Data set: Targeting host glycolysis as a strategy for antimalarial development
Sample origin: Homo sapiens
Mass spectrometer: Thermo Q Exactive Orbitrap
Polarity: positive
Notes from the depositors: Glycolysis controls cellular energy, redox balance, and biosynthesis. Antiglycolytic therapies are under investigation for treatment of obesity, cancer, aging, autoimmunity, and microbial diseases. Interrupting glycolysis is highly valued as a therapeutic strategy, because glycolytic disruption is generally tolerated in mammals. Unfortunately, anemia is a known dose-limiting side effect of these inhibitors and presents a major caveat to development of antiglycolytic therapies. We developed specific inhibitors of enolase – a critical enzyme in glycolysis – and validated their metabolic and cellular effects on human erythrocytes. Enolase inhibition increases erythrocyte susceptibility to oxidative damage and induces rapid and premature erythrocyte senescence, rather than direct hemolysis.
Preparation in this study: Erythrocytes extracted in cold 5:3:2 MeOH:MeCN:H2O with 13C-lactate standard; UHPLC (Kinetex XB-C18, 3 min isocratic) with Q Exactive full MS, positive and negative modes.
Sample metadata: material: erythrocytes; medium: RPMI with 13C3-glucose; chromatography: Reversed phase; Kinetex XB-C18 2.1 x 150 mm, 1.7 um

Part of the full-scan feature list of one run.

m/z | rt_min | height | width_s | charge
303.884 | 0.11 | 4.6e4 | 7 | -
169.061 | 0.11 | 4.5e4 | 5 | -
373.098 | 0.11 | 4.5e4 | 11 | -
186.076 | 0.11 | 4.4e4 | 10 | -
97.077 | 0.12 | 3.7e4 | 5 | -
133.105 | 0.13 | 4.2e4 | 8 | -
239.106 | 0.14 | 5.2e4 | 6 | -
182.081 | 0.17 | 4.1e4 | 6 | -
257.247 | 0.19 | 5.5e4 | 22 | -
103.076 | 0.19 | 5.0e4 | 5 | -
120.048 | 0.20 | 5.0e4 | 22 | -
150.091 | 0.20 | 4.0e4 | 6 | -
67.055 | 0.21 | 4.7e4 | 6 | -
152.115 | 0.21 | 4.4e4 | 7 | -
179.143 | 0.22 | 4.7e4 | 6 | -
248.148 | 0.22 | 4.7e4 | 7 | -
225.185 | 0.22 | 4.7e4 | 14 | -
220.118 | 0.27 | 2.9e5 | 7 | -
116.079 | 0.28 | 5.7e4 | 13 | -
103.051 | 0.28 | 5.2e4 | 23 | -
159.084 | 0.29 | 4.7e4 | 3 | -
104.108 | 0.29 | 4.6e4 | 13 | -
131.123 | 0.31 | 6.1e4 | 5 | -
97.077 | 0.31 | 4.6e4 | 7 | -
197.190 | 0.32 | 4.5e4 | 8 | -
135.928 | 0.34 | 5.0e4 | 5 | -
103.059 | 0.36 | 4.8e4 | 7 | -
159.102 | 0.36 | 4.8e4 | 3 | -
71.086 | 0.36 | 4.5e4 | 7 | -
180.066 | 0.37 | 5.6e4 | 26 | -
182.093 | 0.38 | 4.8e4 | 6 | -
142.050 | 0.38 | 4.6e4 | 4 | -
120.045 | 0.40 | 5.5e4 | 10 | -
183.113 | 0.40 | 5.1e4 | 13 | -
122.060 | 0.41 | 2.4e5 | 40 | -
286.958 | 0.41 | 5.1e4 | 14 | -
100.014 | 0.43 | 8.3e4 | 5 | -
171.102 | 0.44 | 7.6e4 | 4 | -
170.081 | 0.44 | 6.0e4 | 16 | -
98.014 | 0.44 | 5.9e4 | 8 | -
89.508 | 0.44 | 5.5e4 | 7 | -
185.129 | 0.45 | 5.1e4 | 26 | -
158.118 | 0.46 | 5.1e4 | 14 | -
178.058 | 0.46 | 4.8e4 | 5 | -
100.013 | 0.47 | 7.4e4 | 7 | -
79.029 | 0.47 | 6.8e4 | 9 | -
157.061 | 0.47 | 4.7e4 | 13 | -
126.078 | 0.49 | 5.3e4 | 9 | -
191.082 | 0.49 | 5.0e4 | 5 | -
97.077 | 0.49 | 4.8e4 | 7 | -
120.045 | 0.51 | 4.5e4 | 7 | -
223.944 | 0.52 | 1.4e5 | 41 | -
193.144 | 0.53 | 5.8e4 | 41 | -
181.097 | 0.53 | 4.8e4 | 5 | -
239.106 | 0.54 | 7.9e4 | 11 | -
182.093 | 0.54 | 4.5e4 | 5 | -
519.139 | 0.55 | 5.1e4 | 6 | -
89.508 | 0.57 | 6.0e4 | 4 | -
111.040 | 0.61 | 8.0e4 | 6 | -
74.063 | 0.62 | 7.5e4 | 15 | -
183.113 | 0.62 | 5.4e4 | 7 | -
103.051 | 0.62 | 5.0e4 | 5 | -
79.028 | 0.63 | 7.4e4 | 8 | -
131.123 | 0.63 | 6.2e4 | 12 | -
163.050 | 0.63 | 5.7e4 | 11 | -
108.518 | 0.64 | 9.3e4 | 36 | -
174.977 | 0.65 | 6.8e4 | 19 | -
219.196 | 0.65 | 4.8e4 | 11 | -
195.949 | 0.66 | 2.2e5 | 42 | -
97.512 | 0.66 | 1.9e5 | 39 | -
145.955 | 0.66 | 1.7e5 | 32 | -
173.078 | 0.66 | 1.6e5 | 31 | -
210.933 | 0.66 | 1.6e5 | 32 | -
261.110 | 0.66 | 1.2e5 | 30 | -
129.052 | 0.66 | 1.0e5 | 32 | -
125.964 | 0.66 | 8.7e4 | 41 | -
122.020 | 0.66 | 7.9e4 | 43 | -
236.957 | 0.66 | 7.3e4 | 45 | -
129.952 | 0.66 | 6.6e4 | 23 | -
121.967 | 0.66 | 6.5e4 | 26 | -
293.855 | 0.66 | 6.4e4 | 28 | -
167.056 | 0.66 | 6.0e4 | 26 | -
145.930 | 0.66 | 5.8e4 | 6 | -
131.071 | 0.66 | 5.7e4 | 11 | -
178.058 | 0.66 | 5.6e4 | 24 | -
87.064 | 0.66 | 5.3e4 | 7 | -
116.079 | 0.66 | 4.9e4 | 4 | -
185.129 | 0.66 | 4.6e4 | 7 | -
144.982 | 0.67 | 9.0e4 | 42 | -
165.983 | 0.67 | 7.1e4 | 36 | -
239.089 | 0.67 | 6.1e4 | 22 | -
95.061 | 0.67 | 5.8e4 | 7 | -
266.233 | 0.69 | 8.1e4 | 38 | -
101.509 | 0.70 | 8.3e4 | 40 | -
180.066 | 0.71 | 6.1e4 | 14 | -
419.316 | 0.71 | 6.0e4 | 22 | -
158.986 | 0.72 | 7.4e4 | 35 | -
126.092 | 0.72 | 5.4e4 | 7 | -
172.097 | 0.72 | 5.3e4 | 3 | -
156.991 | 0.73 | 1.8e5 | 41 | -
227.983 | 0.73 | 1.0e5 | 45 | -
152.128 | 0.73 | 7.3e4 | 34 | -
209.190 | 0.73 | 5.6e4 | 28 | -
191.081 | 0.73 | 5.1e4 | 8 | -
175.112 | 0.74 | 4.9e4 | 5 | -
111.522 | 0.75 | 6.3e4 | 9 | -
116.002 | 0.76 | 8.5e4 | 36 | -
90.508 | 0.78 | 1.4e5 | 43 | -
149.961 | 0.78 | 6.1e4 | 6 | -
188.979 | 0.78 | 5.4e4 | 5 | -
141.983 | 0.80 | 2.3e5 | 40 | -
133.086 | 0.80 | 5.7e4 | 23 | -
204.967 | 0.81 | 1.3e5 | 41 | -
159.962 | 0.81 | 1.1e5 | 36 | -
162.974 | 0.81 | 9.7e4 | 38 | -
158.003 | 0.81 | 7.1e4 | 39 | -
88.005 | 0.81 | 6.8e4 | 15 | -
157.061 | 0.81 | 5.2e4 | 4 | -
234.019 | 0.81 | 5.1e4 | 5 | -
177.957 | 0.82 | 9.9e4 | 14 | -
131.123 | 0.82 | 6.3e4 | 9 | -
392.287 | 0.82 | 5.5e4 | 18 | -
112.018 | 0.83 | 2.4e5 | 44 | -
109.020 | 0.83 | 1.3e5 | 42 | -
98.014 | 0.83 | 7.7e4 | 27 | -
135.970 | 0.83 | 6.9e4 | 31 | -
89.508 | 0.83 | 5.8e4 | 14 | -
185.984 | 0.85 | 8.2e4 | 24 | -
219.174 | 0.85 | 6.3e4 | 19 | -
118.968 | 0.87 | 1.7e5 | 36 | -
98.962 | 0.87 | 1.5e5 | 37 | -
307.083 | 0.87 | 7.5e4 | 22 | -
223.169 | 0.87 | 5.3e4 | 10 | -
156.966 | 0.88 | 3.1e5 | 41 | -
90.948 | 0.88 | 1.6e5 | 36 | -
133.975 | 0.88 | 1.5e5 | 38 | -
215.912 | 0.88 | 1.0e5 | 27 | -
217.003 | 0.88 | 7.3e4 | 24 | -
150.014 | 0.88 | 7.2e4 | 41 | -
108.959 | 0.88 | 7.0e4 | 13 | -
161.012 | 0.88 | 6.9e4 | 23 | -
157.086 | 0.88 | 5.5e4 | 14 | -
148.097 | 0.88 | 5.3e4 | 6 | -
232.980 | 0.88 | 5.2e4 | 14 | -
191.082 | 0.88 | 4.8e4 | 5 | -
153.956 | 0.89 | 3.0e5 | 32 | -
140.996 | 0.89 | 1.9e5 | 30 | -
116.967 | 0.89 | 1.8e5 | 36 | -
238.928 | 0.89 | 1.7e5 | 34 | -
258.887 | 0.89 | 1.5e5 | 29 | -
181.951 | 0.89 | 1.3e5 | 34 | -
117.935 | 0.89 | 1.2e5 | 35 | -
236.939 | 0.89 | 1.2e5 | 23 | -
179.972 | 0.89 | 1.1e5 | 24 | -
303.058 | 0.89 | 9.0e4 | 25 | -
72.938 | 0.89 | 8.2e4 | 35 | -
275.889 | 0.89 | 7.4e4 | 24 | -
213.923 | 0.89 | 6.5e4 | 11 | -
175.112 | 0.89 | 6.1e4 | 7 | -
190.988 | 0.89 | 5.2e4 | 7 | -
79.025 | 0.90 | 2.5e5 | 9 | -
163.965 | 0.90 | 2.1e5 | 32 | -
117.960 | 0.90 | 2.0e5 | 40 | -
89.941 | 0.90 | 1.3e5 | 31 | -
217.957 | 0.90 | 1.1e5 | 22 | -
243.922 | 0.90 | 8.3e4 | 9 | -
111.985 | 0.90 | 8.0e4 | 38 | -
109.077 | 0.90 | 5.3e4 | 16 | -
201.008 | 0.91 | 2.3e5 | 40 | -
111.969 | 0.91 | 1.2e5 | 38 | -
126.103 | 0.91 | 6.6e4 | 54 | -
126.956 | 0.92 | 1.7e5 | 38 | -
140.962 | 0.92 | 1.4e5 | 28 | -
202.988 | 0.92 | 1.3e5 | 30 | -
79.026 | 0.92 | 1.1e5 | 7 | -
129.055 | 0.92 | 8.2e4 | 38 | -
193.930 | 0.92 | 8.0e4 | 39 | -
136.953 | 0.92 | 7.9e4 | 24 | -
142.991 | 0.92 | 7.1e4 | 25 | -
112.956 | 0.92 | 5.8e4 | 10 | -
139.963 | 0.92 | 5.8e4 | 7 | -
303.884 | 0.93 | 1.5e5 | 29 | -
112.967 | 0.93 | 1.1e5 | 35 | -
118.943 | 0.93 | 1.1e5 | 24 | -
120.024 | 0.93 | 9.7e4 | 39 | -
155.975 | 0.93 | 9.3e4 | 39 | -
79.028 | 0.93 | 7.2e4 | 7 | -
131.113 | 0.93 | 6.9e4 | 43 | -
187.960 | 0.93 | 6.7e4 | 20 | -
110.021 | 0.94 | 1.8e5 | 36 | -
139.018 | 0.94 | 7.0e4 | 30 | -
89.508 | 0.96 | 8.0e4 | 3 | -
189.124 | 0.97 | 2.1e5 | 9 | -
91.028 | 0.97 | 1.2e5 | 42 | -
207.986 | 0.99 | 3.0e5 | 5 | -
184.970 | 0.99 | 2.4e5 | 4 | -
203.007 | 0.99 | 2.4e5 | 5 | -
141.007 | 0.99 | 2.4e5 | 4 | -
198.209 | 0.99 | 1.5e5 | 6 | -
120.981 | 0.99 | 1.3e5 | 25 | -
